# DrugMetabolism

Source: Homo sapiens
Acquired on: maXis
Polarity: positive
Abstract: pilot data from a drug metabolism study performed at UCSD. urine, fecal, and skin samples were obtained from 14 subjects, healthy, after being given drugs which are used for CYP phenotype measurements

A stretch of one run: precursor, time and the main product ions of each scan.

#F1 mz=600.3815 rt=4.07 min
mz Height
103.074 0.13
117.092 0.07
133.087 0.18
147.099 0.20
198.131 0.08
205.135 0.07
247.166 0.09
256.820 0.08
297.125 0.07
299.142 0.13
300.166 0.06
357.148 0.06
451.276 0.07
463.004 0.08
465.175 0.08
470.196 0.07
537.199 0.06
545.253 0.12
578.361 0.07
585.854 0.07
597.894 0.08
600.375 1.00

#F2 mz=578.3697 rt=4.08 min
mz Height
87.080 0.11
89.060 0.07
103.075 0.10
138.099 0.04
147.104 0.18
165.105 0.05
187.112 0.05
205.149 0.11
270.316 0.06
274.171 0.04
281.194 0.05
311.191 0.06
321.238 0.06
374.208 0.04
391.234 0.05
397.319 0.07
403.053 0.05
458.743 0.04
520.849 0.06
521.966 0.08
538.240 0.04
578.364 1.00

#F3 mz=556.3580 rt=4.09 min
mz Height
115.073 0.13
133.084 0.09
145.121 0.10
155.009 0.09
192.128 0.10
198.136 0.11
205.146 0.12
213.113 0.10
225.066 0.08
263.188 0.13
272.227 0.10
273.122 0.08
302.096 0.13
405.136 0.11
459.123 0.10
520.320 0.11
528.335 0.09
533.630 0.11
535.148 0.09
553.837 0.09
554.824 0.15
556.352 1.00

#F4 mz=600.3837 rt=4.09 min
mz Height
103.069 0.98
133.088 0.52
135.080 0.52
147.101 0.61
189.116 1.00
191.131 0.83
285.070 0.52
305.241 0.54
332.168 0.70
396.246 0.54
408.892 0.89
422.322 0.70
433.294 0.57
448.357 0.67
516.025 0.72
525.089 0.54
552.567 0.70
579.294 0.57
579.348 0.87
597.269 0.52
597.853 0.74
598.350 0.67

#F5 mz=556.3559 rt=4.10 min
mz Height
134.107 0.08
139.036 0.05
192.129 0.06
205.146 0.07
264.197 0.07
274.173 0.15
293.205 0.07
317.087 0.10
359.000 0.04
363.227 0.08
385.071 0.10
388.240 0.05
406.121 0.07
426.830 0.05
429.084 0.04
497.143 0.06
510.662 0.06
517.328 0.04
519.077 0.10
554.189 0.05
554.222 0.04
556.353 1.00

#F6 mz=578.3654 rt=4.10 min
mz Height
89.060 0.24
103.075 0.12
134.929 0.15
177.109 0.15
209.127 0.22
223.151 0.13
254.926 0.11
347.190 0.11
357.069 0.09
445.199 0.08
453.486 0.13
484.805 0.08
485.341 0.12
516.295 0.13
519.260 0.12
521.175 0.10
541.072 0.11
546.254 0.09
548.992 0.11
554.974 0.08
576.351 0.16
578.364 1.00

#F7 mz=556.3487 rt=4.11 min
mz Height
87.045 0.05
131.105 0.07
133.085 0.10
175.033 0.07
177.113 0.07
215.123 0.05
260.163 0.06
279.175 0.08
332.776 0.07
344.964 0.05
368.928 0.07
427.088 0.06
473.137 0.07
474.129 0.05
492.204 0.10
492.900 0.06
495.221 0.08
542.337 0.08
547.318 0.05
548.423 0.06
556.349 1.00

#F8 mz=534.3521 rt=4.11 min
mz Height
80.947 0.63
89.055 0.46
103.075 1.00
131.104 0.45
133.084 0.49
147.100 0.60
151.053 0.52
171.103 0.61
187.151 0.42
227.093 0.48
256.178 0.52
355.201 0.49
405.004 0.46
409.156 0.60
420.901 0.58
459.221 0.57
478.027 0.82
479.198 0.57
499.316 0.43
512.025 0.43
520.765 0.54
521.209 0.51

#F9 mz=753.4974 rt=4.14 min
mz Height
159.115 0.14
275.897 0.12
299.146 0.20
444.879 0.09
473.081 0.07
485.206 0.07
495.246 0.13
545.160 0.11
591.136 0.10
607.952 0.07
609.355 0.11
624.584 0.07
626.868 0.11
647.012 0.08
649.814 0.09
676.904 0.10
690.857 0.08
716.799 0.10
718.359 0.08
729.932 0.08
735.419 0.09
753.498 1.00

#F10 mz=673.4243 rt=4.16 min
mz Height
88.968 0.09
89.061 0.26
115.108 0.09
219.163 0.09
278.704 0.08
347.210 0.08
364.182 0.07
436.262 0.08
472.914 0.10
496.749 0.08
506.275 0.10
514.757 0.08
522.253 0.09
531.076 0.09
563.156 0.08
570.724 0.09
579.852 0.08
621.103 0.11
633.006 0.10
635.050 0.08
671.021 0.08
673.428 1.00

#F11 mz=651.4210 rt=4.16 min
mz Height
103.073 0.60
131.104 0.53
145.088 0.58
147.099 0.60
173.113 0.67
177.112 0.77
192.845 0.63
262.917 0.81
279.175 0.65
337.104 0.58
343.221 0.72
446.316 0.65
447.258 0.74
470.148 0.81
533.273 0.53
553.837 0.95
569.096 0.56
581.226 0.74
606.798 0.67
615.385 0.58
618.869 0.86
623.913 1.00

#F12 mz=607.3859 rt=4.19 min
mz Height
101.043 0.06
117.090 0.06
147.096 0.13
164.919 0.05
177.113 0.07
196.125 0.06
205.144 0.04
255.065 0.05
271.180 0.07
281.165 0.07
303.177 0.04
303.699 0.04
318.084 0.04
388.750 0.05
394.937 0.06
495.229 0.05
513.153 0.05
519.311 0.05
562.201 0.04
604.383 0.05
605.380 0.07
607.383 1.00

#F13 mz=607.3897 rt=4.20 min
mz Height
101.095 0.08
122.106 0.09
133.091 0.09
179.113 0.07
254.142 0.08
265.108 0.07
279.216 0.07
287.105 0.07
297.261 0.09
378.700 0.07
409.269 0.07
444.860 0.07
448.263 0.06
453.164 0.07
505.286 0.09
512.187 0.07
522.818 0.08
533.730 0.08
547.165 0.07
547.271 0.07
605.405 0.22
607.385 1.00

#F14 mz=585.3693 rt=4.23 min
mz Height
103.071 0.18
133.090 0.06
147.102 0.20
192.110 0.11
211.101 0.07
252.166 0.08
252.798 0.06
290.986 0.07
299.134 0.10
340.191 0.06
340.829 0.09
345.167 0.09
370.779 0.08
413.984 0.12
433.977 0.07
462.218 0.06
518.671 0.08
537.224 0.06
544.995 0.10
557.356 0.10
583.239 0.07
585.369 1.00

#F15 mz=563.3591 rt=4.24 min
mz Height
105.090 0.12
134.088 0.08
161.107 0.11
175.099 0.09
224.900 0.09
237.930 0.06
251.161 0.09
287.192 0.12
292.199 0.09
297.256 0.08
313.066 0.09
339.095 0.08
345.185 0.09
359.174 0.09
402.889 0.13
518.953 0.09
537.219 0.17
560.314 0.13
560.867 0.15
561.351 0.11
561.391 0.07
563.356 1.00

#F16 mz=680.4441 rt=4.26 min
mz Height
103.077 0.63
119.081 0.54
191.125 0.73
220.144 0.50
227.952 0.65
360.224 0.75
414.889 0.46
428.067 0.50
436.767 0.58
439.203 1.00
451.940 0.75
473.711 0.83
474.793 0.67
502.090 0.50
545.136 0.44
584.639 0.50
602.586 0.60
622.156 0.60
641.362 0.56
644.397 0.75
677.898 0.63
678.429 0.85

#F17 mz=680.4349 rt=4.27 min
mz Height
103.077 0.63
191.124 0.77
222.990 0.65
243.895 0.72
272.917 0.63
303.199 0.84
314.941 0.67
326.230 0.98
344.166 0.70
411.266 0.58
416.841 0.70
492.229 0.70
507.311 0.65
528.939 0.84
531.150 0.93
537.720 0.81
559.955 1.00
581.974 0.61
583.049 0.67
641.019 0.67
651.908 0.61
660.765 0.61

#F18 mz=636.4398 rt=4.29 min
mz Height
89.062 0.62
117.092 0.62
158.089 0.82
165.101 0.67
227.201 0.75
234.861 0.75
256.180 0.73
308.202 0.64
321.216 0.62
359.203 0.58
361.275 0.65
385.137 0.67
402.005 0.49
414.811 0.67
468.833 1.00
475.135 0.71
531.011 0.53
540.309 0.58
556.319 0.71
595.195 0.55
611.886 0.51
633.907 0.58

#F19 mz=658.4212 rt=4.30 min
mz Height
89.059 0.08
103.074 0.07
133.083 0.06
198.134 0.07
204.084 0.10
205.152 0.08
283.197 0.07
287.115 0.07
293.199 0.09
327.115 0.07
485.032 0.07
489.225 0.06
498.157 0.06
538.162 0.10
571.036 0.07
580.455 0.07
597.992 0.11
622.894 0.07
624.338 0.06
637.869 0.07
640.213 0.06
658.419 1.00

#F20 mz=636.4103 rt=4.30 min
mz Height
103.075 0.12
132.984 0.08
147.098 0.10
191.129 0.10
208.066 0.10
222.228 0.09
233.169 0.11
268.155 0.10
291.189 0.08
315.929 0.07
334.240 0.14
357.112 0.07
423.197 0.07
461.529 0.07
481.155 0.13
512.215 0.08
528.718 0.08
549.703 0.08
576.974 0.08
590.937 0.12
607.348 0.07
636.402 1.00

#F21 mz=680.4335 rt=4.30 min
mz Height
167.963 0.07
219.151 0.07
288.905 0.07
329.222 0.08
339.989 0.07
368.292 0.07
398.231 0.09
405.826 0.06
422.156 0.07
422.828 0.07
438.199 0.06
447.262 0.07
455.270 0.10
472.096 0.06
486.187 0.09
510.741 0.07
556.351 0.09
573.385 0.07
640.898 0.10
651.906 0.08
676.599 0.10
680.432 1.00

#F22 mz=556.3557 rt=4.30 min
mz Height
103.078 0.10
160.102 0.09
188.945 0.07
208.143 0.12
255.127 0.07
305.987 0.09
311.994 0.11
317.193 0.07
431.241 0.09
440.881 0.07
446.910 0.07
453.858 0.09
465.273 0.07
466.894 0.09
467.256 0.07
501.142 0.12
503.310 0.07
514.990 0.06
537.317 0.07
542.358 0.07
553.326 0.07
556.351 1.00

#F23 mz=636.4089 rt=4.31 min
mz Height
103.069 0.07
131.066 0.11
133.085 0.06
187.993 0.07
244.863 0.11
278.827 0.07
325.213 0.08
335.214 0.10
340.290 0.09
398.298 0.09
424.886 0.06
431.184 0.07
439.300 0.09
523.970 0.07
543.636 0.07
574.847 0.07
575.318 0.09
618.183 0.11
622.015 0.08
628.249 0.08
633.403 0.09
636.404 1.00

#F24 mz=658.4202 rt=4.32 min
mz Height
89.060 0.06
133.087 0.08
147.092 0.09
177.116 0.08
186.943 0.08
191.130 0.08
205.146 0.08
233.135 0.09
381.210 0.11
385.834 0.07
441.067 0.08
453.820 0.08
455.176 0.08
506.228 0.07
519.319 0.07
519.803 0.09
520.839 0.10
557.357 0.07
567.852 0.08
593.386 0.13
651.376 0.08
658.414 1.00

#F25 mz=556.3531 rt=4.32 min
mz Height
175.163 0.07
194.127 0.09
198.123 0.09
228.973 0.07
266.851 0.08
314.805 0.09
337.232 0.07
353.223 0.09
354.975 0.06
371.927 0.06
383.224 0.06
438.131 0.05
438.184 0.07
449.191 0.05
451.724 0.06
498.254 0.33
510.219 0.05
540.320 0.06
553.567 0.08
554.128 0.07
554.337 0.07
556.348 1.00

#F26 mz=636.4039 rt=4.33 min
mz Height
158.963 0.07
159.135 0.12
175.040 0.11
256.819 0.07
262.140 0.07
289.681 0.11
292.197 0.06
293.198 0.06
354.248 0.06
386.836 0.06
392.279 0.05
407.278 0.05
416.124 0.06
446.051 0.07
496.051 0.07
516.829 0.07
533.086 0.06
535.325 0.06
562.150 0.11
578.339 0.11
610.963 0.10
636.404 1.00

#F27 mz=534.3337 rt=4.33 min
mz Height
118.994 0.13
133.095 0.14
147.101 0.14
148.102 0.13
149.076 0.16
191.132 0.13
215.051 0.13
221.157 0.11
231.071 0.11
243.923 0.11
255.114 0.12
273.227 0.13
303.163 0.16
395.128 0.12
396.722 0.11
421.979 0.15
432.930 0.12
465.953 0.16
473.174 0.13
500.249 0.12
522.085 0.11
534.333 1.00

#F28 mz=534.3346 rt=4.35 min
mz Height
89.060 0.10
103.075 0.08
133.088 0.09
159.136 0.10
177.112 0.13
179.118 0.11
189.114 0.11
206.141 0.09
241.878 0.07
252.103 0.09
288.131 0.13
342.203 0.09
351.314 0.09
381.188 0.10
412.109 0.08
447.220 0.08
495.263 0.07
501.613 0.11
501.996 0.12
531.824 0.10
532.230 0.13
534.337 1.00

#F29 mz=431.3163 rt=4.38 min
mz Height
119.081 0.10
125.059 0.07
135.070 0.07
177.162 0.07
191.177 0.15
223.166 0.07
237.185 0.11
273.211 0.07
315.191 0.08
317.247 0.08
335.280 0.10
349.270 0.07
355.263 0.11
367.295 0.08
377.280 0.10
387.200 0.07
391.141 0.10
395.295 0.47
396.297 0.19
409.273 0.07
413.307 0.24
431.320 1.00

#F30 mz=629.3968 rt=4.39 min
mz Height
133.086 0.14
171.947 0.13
215.151 0.16
237.948 0.16
249.162 0.10
370.788 0.12
383.809 0.10
397.189 0.11
433.122 0.07
475.275 0.06
501.320 0.06
511.081 0.10
512.199 0.07
538.039 0.07
565.596 0.14
572.113 0.13
591.297 0.16
598.400 0.07
626.905 0.11
627.044 0.07
627.375 0.10
629.391 1.00

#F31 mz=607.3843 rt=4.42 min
mz Height
89.060 0.09
103.074 0.18
160.892 0.08
177.102 0.13
191.132 0.14
236.163 0.11
294.195 0.11
297.198 0.10
345.194 0.07
367.072 0.10
399.028 0.11
462.147 0.09
490.062 0.08
499.954 0.08
512.308 0.10
519.997 0.10
520.964 0.10
524.887 0.11
542.892 0.13
582.818 0.17
604.926 0.10
607.386 1.00

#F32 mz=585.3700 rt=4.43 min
mz Height
115.114 0.12
215.125 0.08
230.154 0.08
261.065 0.12
266.176 0.07
291.178 0.09
297.106 0.07
305.238 0.07
313.169 0.09
315.174 0.08
376.992 0.11
392.192 0.09
480.864 0.07
493.310 0.08
509.121 0.11
511.377 0.08
519.101 0.08
519.320 0.10
545.295 0.10
582.906 0.09
583.382 0.35
585.375 1.00

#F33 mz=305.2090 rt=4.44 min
mz Height
91.051 0.07
145.021 0.07
175.000 0.10
303.103 0.09
305.208 1.00

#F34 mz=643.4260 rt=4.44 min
mz Height
82.944 0.67
139.004 0.53
147.132 0.61
149.102 0.69
165.094 0.96
263.185 0.49
326.951 0.78
342.115 0.47
342.896 0.49
367.955 0.73
401.012 0.51
454.109 0.90
479.226 0.76
497.676 0.65
499.192 0.96
531.314 0.65
547.172 0.47
548.095 1.00
606.235 0.82
610.324 0.59
613.381 0.53
633.403 0.57

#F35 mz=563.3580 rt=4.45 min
mz Height
89.060 0.12
101.079 0.12
154.928 0.12
199.891 0.09
201.130 0.11
229.155 0.07
243.137 0.08
304.135 0.09
311.162 0.08
312.168 0.08
323.159 0.09
345.802 0.11
371.166 0.14
383.179 0.07
392.306 0.10
411.956 0.08
440.760 0.09
455.269 0.09
455.869 0.12
477.073 0.08
560.340 0.12
563.357 1.00

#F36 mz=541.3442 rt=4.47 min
mz Height
147.103 0.51
192.132 0.71
212.068 0.45
227.117 0.51
264.259 0.65
297.099 0.49
300.804 0.57
302.971 0.65
315.190 0.73
354.820 0.49
385.214 0.51
385.240 0.39
421.132 0.37
445.020 0.61
475.281 0.55
481.136 0.55
481.210 0.57
499.281 0.49
522.124 0.51
539.314 1.00

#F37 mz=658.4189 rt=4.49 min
mz Height
136.051 0.07
186.126 0.08
205.143 0.08
270.939 0.07
286.856 0.07
287.157 0.09
325.214 0.05
343.228 0.06
365.206 0.06
385.259 0.06
389.181 0.05
431.250 0.06
445.209 0.07
487.141 0.07
579.376 0.06
596.294 0.06
609.339 0.06
620.067 0.05
632.982 0.06
633.422 0.07
649.832 0.05
658.413 1.00

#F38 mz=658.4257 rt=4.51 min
mz Height
89.057 0.09
133.082 0.13
147.099 0.08
165.104 0.09
180.184 0.10
200.950 0.08
203.164 0.07
219.118 0.08
318.831 0.06
357.153 0.08
378.810 0.06
406.204 0.08
435.802 0.08
583.185 0.09
587.789 0.07
595.369 0.07
621.401 0.08
622.405 0.08
635.115 0.06
655.315 0.07
656.745 0.09
658.418 1.00

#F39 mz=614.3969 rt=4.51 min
mz Height
89.065 0.20
96.920 0.15
103.078 0.19
133.086 0.17
184.878 0.14
187.134 0.14
222.181 0.13
243.196 0.17
298.270 0.17
299.125 0.14
303.012 0.19
328.177 0.27
340.917 0.16
377.766 0.14
385.147 0.13
390.236 0.15
529.052 0.17
547.350 0.14
555.372 0.13
599.249 0.16
612.041 0.14
614.402 1.00

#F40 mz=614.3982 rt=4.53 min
mz Height
101.097 0.07
133.088 0.16
145.120 0.07
194.122 0.09
201.131 0.08
251.184 0.07
259.172 0.12
261.109 0.08
309.700 0.11
315.169 0.07
374.291 0.08
392.210 0.06
433.777 0.08
487.167 0.06
494.100 0.07
519.698 0.09
595.353 0.10
598.386 0.06
611.322 0.07
612.045 0.09
612.372 0.08
614.394 1.00

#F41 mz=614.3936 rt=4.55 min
mz Height
80.950 0.07
115.113 0.11
133.086 0.09
191.126 0.08
193.049 0.08
251.125 0.06
252.173 0.08
276.053 0.08
351.258 0.06
376.817 0.06
395.157 0.09
397.330 0.08
403.249 0.12
432.743 0.09
451.201 0.06
557.220 0.11
610.887 0.07
611.378 0.07
611.921 0.06
612.105 0.07
612.393 0.07
614.391 1.00

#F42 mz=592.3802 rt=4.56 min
mz Height
103.079 0.10
117.053 0.10
123.044 0.13
133.076 0.13
159.139 0.11
180.095 0.12
181.084 0.11
185.072 0.09
221.141 0.10
251.122 0.11
255.180 0.13
293.102 0.14
301.151 0.10
317.215 0.09
341.883 0.09
386.859 0.11
413.316 0.11
435.737 0.12
466.758 0.12
570.355 0.13
590.377 0.13
592.375 1.00

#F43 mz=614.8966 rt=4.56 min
mz Height
165.095 0.31
193.109 0.33
215.143 0.33
299.143 0.30
306.150 0.24
317.915 0.23
322.236 0.26
336.251 0.25
363.234 0.24
372.166 0.36
440.140 0.25
445.295 0.31
477.188 0.30
533.181 0.30
536.162 0.23
574.852 0.33
582.220 0.24
599.235 0.25
611.871 0.37
612.367 0.29
612.887 0.27
614.892 1.00

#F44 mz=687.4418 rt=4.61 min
mz Height
87.044 0.13
103.072 0.16
143.102 0.08
227.116 0.11
242.843 0.07
300.142 0.08
317.197 0.07
397.997 0.11
442.884 0.08
554.060 0.10
557.365 0.11
565.430 0.09
576.211 0.08
624.215 0.09
624.924 0.08
629.217 0.07
649.032 0.07
657.006 0.08
663.678 0.07
684.913 0.09
685.476 0.08
687.440 1.00

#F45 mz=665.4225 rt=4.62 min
mz Height
101.059 0.52
101.096 0.68
103.079 0.81
145.121 0.90
175.096 0.44
177.118 0.81
189.115 1.00
189.153 0.44
194.108 0.57
205.141 0.59
226.967 0.62
228.166 0.52
258.182 0.49
293.199 0.62
462.861 0.63
474.309 0.48
491.276 0.59
565.324 0.52
603.472 0.59
623.028 0.52
651.054 0.46
663.916 0.59

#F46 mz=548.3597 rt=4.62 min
mz Height
89.061 0.13
145.122 0.09
155.069 0.09
175.124 0.14
301.111 0.08
324.976 0.10
325.821 0.15
329.220 0.09
343.191 0.11
432.348 0.08
433.237 0.13
434.239 0.09
443.699 0.12
455.745 0.08
488.803 0.09
490.184 0.08
493.160 0.08
507.273 0.09
511.359 0.08
529.322 0.08
545.867 0.15
548.354 1.00

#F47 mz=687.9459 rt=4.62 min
mz Height
80.947 0.17
101.095 0.16
217.176 0.20
283.260 0.13
299.132 0.10
312.812 0.20
353.254 0.21
354.292 0.23
360.987 0.15
367.066 0.11
407.857 0.19
444.746 0.15
583.140 0.17
585.102 0.13
597.141 0.19
624.400 0.12
625.106 0.22
650.425 0.19
660.642 0.14
665.275 0.32
667.315 0.14
687.946 1.00

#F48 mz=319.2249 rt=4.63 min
mz Height
82.941 0.09
95.084 0.08
187.153 0.06
239.922 0.08
240.083 0.07
261.031 0.06
273.270 0.07
291.826 0.05
317.207 0.17
319.227 1.00

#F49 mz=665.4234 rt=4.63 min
mz Height
89.062 0.07
99.081 0.07
115.115 0.07
136.061 0.05
165.100 0.10
177.130 0.06
263.188 0.20
361.223 0.09
402.808 0.09
425.157 0.05
496.921 0.06
508.785 0.06
511.346 0.06
540.787 0.06
552.808 0.05
593.658 0.08
604.911 0.09
628.403 0.08
630.533 0.07
638.044 0.09
658.967 0.08
665.422 1.00

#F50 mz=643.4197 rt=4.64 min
mz Height
104.080 0.08
145.123 0.17
159.128 0.08
283.140 0.07
291.048 0.07
330.890 0.08
337.162 0.08
342.830 0.07
353.203 0.08
358.852 0.07
371.264 0.09
405.240 0.10
406.212 0.07
462.182 0.10
535.046 0.05
553.254 0.07
580.066 0.06
595.462 0.11
596.792 0.08
609.293 0.07
641.379 0.12
643.416 1.00

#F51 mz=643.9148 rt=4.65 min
mz Height
89.064 0.28
159.138 0.16
218.179 0.26
252.157 0.20
295.218 0.18
299.133 0.15
315.195 0.20
335.122 0.15
374.324 0.15
389.092 0.22
395.252 0.20
425.303 0.30
431.393 0.20
450.167 0.15
474.726 0.22
482.300 0.17
483.867 0.16
510.768 0.17
517.293 0.17
563.039 0.15
630.964 0.18
643.911 1.00

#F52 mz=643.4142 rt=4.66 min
mz Height
89.059 0.20
101.060 0.11
103.079 0.09
163.144 0.09
280.180 0.09
286.991 0.07
396.291 0.07
413.131 0.08
429.237 0.07
431.214 0.10
505.853 0.07
532.906 0.08
548.314 0.08
552.779 0.07
563.978 0.07
592.785 0.06
596.398 0.07
617.731 0.08
641.043 0.07
641.259 0.10
641.729 0.10
643.414 1.00

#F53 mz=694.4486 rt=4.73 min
mz Height
89.061 0.11
159.138 0.12
242.164 0.09
288.688 0.09
323.055 0.07
329.209 0.09
349.268 0.07
353.854 0.07
375.234 0.09
376.762 0.07
393.328 0.06
434.746 0.08
524.158 0.09
583.273 0.06
592.364 0.09
622.392 0.07
633.198 0.09
634.464 0.08
682.792 0.06
691.099 0.09
691.926 0.06
694.447 1.00

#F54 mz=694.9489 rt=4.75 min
mz Height
87.043 0.07
117.096 0.11
131.103 0.10
147.098 0.09
216.128 0.08
222.155 0.12
288.689 0.10
317.206 0.08
327.019 0.07
327.198 0.11
392.266 0.10
457.147 0.07
463.663 0.11
558.932 0.07
583.214 0.09
587.940 0.10
613.162 0.09
657.418 0.09
691.436 0.07
692.474 0.07
693.447 0.11
694.951 1.00

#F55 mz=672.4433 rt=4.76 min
mz Height
101.095 0.09
103.078 0.09
133.091 0.07
170.057 0.07
184.886 0.07
204.171 0.07
239.155 0.07
261.206 0.07
266.172 0.07
288.193 0.07
300.027 0.07
309.196 0.06
362.223 0.11
371.956 0.07
489.199 0.10
498.562 0.10
606.371 0.07
625.144 0.07
626.290 0.06
669.303 0.07
670.762 0.07
672.437 1.00

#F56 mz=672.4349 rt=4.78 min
mz Height
149.121 0.11
158.991 0.10
166.135 0.11
177.101 0.08
208.143 0.12
266.172 0.10
311.217 0.09
321.244 0.08
363.158 0.08
371.165 0.14
375.041 0.11
500.013 0.08
505.164 0.10
587.430 0.07
600.274 0.08
615.102 0.07
630.038 0.08
638.712 0.10
655.075 0.09
669.463 0.10
670.448 0.07
672.437 1.00

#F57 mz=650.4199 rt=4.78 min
mz Height
133.089 0.16
145.120 0.32
147.104 0.10
156.949 0.09
159.146 0.10
186.124 0.12
220.015 0.09
226.888 0.09
255.072 0.10
303.902 0.13
324.827 0.13
349.246 0.10
418.941 0.09
448.933 0.12
469.310 0.11
471.314 0.10
495.771 0.10
547.360 0.10
589.028 0.09
623.030 0.10
646.752 0.10
650.424 1.00

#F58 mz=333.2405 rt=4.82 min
mz Height
113.074 0.11
120.086 0.06
181.128 0.05
218.871 0.06
226.165 0.06
240.271 0.08
256.034 0.06
300.819 0.06
308.217 0.04
331.279 0.05
333.238 1.00

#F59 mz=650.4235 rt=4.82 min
mz Height
133.089 0.13
159.137 0.09
280.244 0.09
320.789 0.08
326.117 0.08
329.190 0.08
337.208 0.10
338.249 0.10
355.283 0.08
371.186 0.10
384.729 0.09
392.203 0.10
411.777 0.13
459.232 0.09
503.896 0.10
562.336 0.12
586.853 0.10
603.818 0.10
630.429 0.10
647.294 0.09
647.434 0.11
650.422 1.00

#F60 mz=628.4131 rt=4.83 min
mz Height
80.949 0.10
83.020 0.09
89.061 0.10
116.080 0.14
149.128 0.08
150.133 0.10
217.186 0.14
276.947 0.10
307.185 0.12
321.238 0.08
326.890 0.13
333.238 0.09
354.217 0.11
436.813 0.08
444.880 0.13
477.115 0.09
496.364 0.11
559.057 0.08
596.280 0.08
625.033 0.08
625.920 0.09
628.409 1.00

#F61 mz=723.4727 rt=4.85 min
mz Height
90.067 0.09
140.059 0.10
217.184 0.09
249.168 0.09
261.981 0.10
297.151 0.10
318.993 0.10
385.165 0.09
403.240 0.10
447.832 0.12
510.152 0.10
523.337 0.12
533.041 0.10
638.320 0.14
643.967 0.12
656.408 0.09
675.094 0.10
682.960 0.09
691.392 0.09
720.059 0.11
721.513 0.18
723.466 1.00

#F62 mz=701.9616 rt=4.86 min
mz Height
101.098 0.14
145.080 0.10
145.122 0.16
159.138 0.24
197.080 0.15
273.109 0.10
285.242 0.11
290.172 0.10
295.220 0.12
299.136 0.11
338.242 0.11
368.219 0.14
369.147 0.11
463.845 0.11
497.256 0.10
525.128 0.16
644.012 0.67
669.293 0.11
687.966 0.12
699.393 0.12
699.475 0.16
701.957 1.00

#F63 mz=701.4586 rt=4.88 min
mz Height
101.094 0.27
159.135 0.15
190.152 0.09
221.138 0.12
231.166 0.12
235.155 0.15
316.202 0.10
391.953 0.10
465.302 0.14
497.371 0.12
505.134 0.11
530.640 0.10
535.057 0.16
573.958 0.11
594.149 0.12
627.333 0.14
644.008 0.36
663.015 0.12
666.425 0.10
677.447 0.10
699.459 0.32
701.468 1.00
